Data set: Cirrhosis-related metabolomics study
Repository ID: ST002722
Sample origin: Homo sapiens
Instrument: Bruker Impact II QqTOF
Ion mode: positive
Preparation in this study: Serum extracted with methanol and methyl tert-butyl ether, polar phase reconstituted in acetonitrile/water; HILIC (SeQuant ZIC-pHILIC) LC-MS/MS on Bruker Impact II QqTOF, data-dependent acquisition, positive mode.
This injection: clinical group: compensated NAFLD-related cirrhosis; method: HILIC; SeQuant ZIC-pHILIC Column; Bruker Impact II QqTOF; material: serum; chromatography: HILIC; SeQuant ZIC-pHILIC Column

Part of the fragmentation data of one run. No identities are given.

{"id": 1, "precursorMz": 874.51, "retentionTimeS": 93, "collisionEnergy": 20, "mass_to_charge": [482.27], "abundance": [100]}

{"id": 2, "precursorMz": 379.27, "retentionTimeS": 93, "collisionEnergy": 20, "mass_to_charge": [155.02, 365.22], "abundance": [100, 37]}

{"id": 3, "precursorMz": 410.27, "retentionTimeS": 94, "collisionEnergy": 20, "mass_to_charge": [155.02, 393.25, 394.25, 71.09, 239.24, 95.09, 98.99, 85.11, 109.11, 83.09, 81.07, 123.12, 97.11, 69.07, 99.12, 240.25, 156.02, 395.25], "abundance": [100, 91, 17, 14, 14, 13, 10, 10, 8, 7, 7, 5, 5, 4, 3, 3, 3, 3]}

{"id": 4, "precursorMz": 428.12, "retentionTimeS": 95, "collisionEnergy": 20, "mass_to_charge": [206.05, 223.08, 207.06, 224.08, 208.05], "abundance": [100, 52, 11, 8, 6]}

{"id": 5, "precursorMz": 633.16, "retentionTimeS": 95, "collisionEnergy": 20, "mass_to_charge": [223.08, 206.05, 411.10, 428.12, 224.08, 207.06, 429.12], "abundance": [100, 54, 15, 14, 7, 6, 6]}

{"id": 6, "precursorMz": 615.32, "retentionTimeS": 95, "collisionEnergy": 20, "mass_to_charge": [410.27, 393.25, 411.28, 394.25], "abundance": [100, 99, 29, 23]}

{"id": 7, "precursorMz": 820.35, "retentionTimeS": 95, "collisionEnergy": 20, "mass_to_charge": [410.27, 411.28, 223.08, 393.25, 206.05, 615.31, 428.12, 412.28], "abundance": [100, 22, 16, 13, 9, 8, 5, 5]}

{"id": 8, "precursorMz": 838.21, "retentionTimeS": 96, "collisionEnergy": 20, "mass_to_charge": [223.08, 428.12, 411.10, 633.16, 206.05, 429.13, 224.08, 430.12, 634.17, 225.08], "abundance": [100, 95, 20, 19, 18, 16, 10, 8, 5, 5]}

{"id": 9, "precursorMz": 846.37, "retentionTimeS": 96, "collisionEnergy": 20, "mass_to_charge": [436.29, 438.31, 223.08, 434.27, 437.29], "abundance": [100, 89, 57, 54, 28]}

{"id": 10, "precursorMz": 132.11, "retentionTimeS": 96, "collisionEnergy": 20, "mass_to_charge": [86.10], "abundance": [100]}

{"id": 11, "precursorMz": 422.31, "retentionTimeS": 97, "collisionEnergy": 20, "mass_to_charge": [155.02, 171.14, 98.99], "abundance": [100, 27, 26]}

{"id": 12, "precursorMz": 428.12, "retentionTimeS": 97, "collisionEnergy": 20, "mass_to_charge": [206.05, 223.08, 207.06, 208.05, 224.08, 225.07], "abundance": [100, 53, 9, 5, 5, 3]}
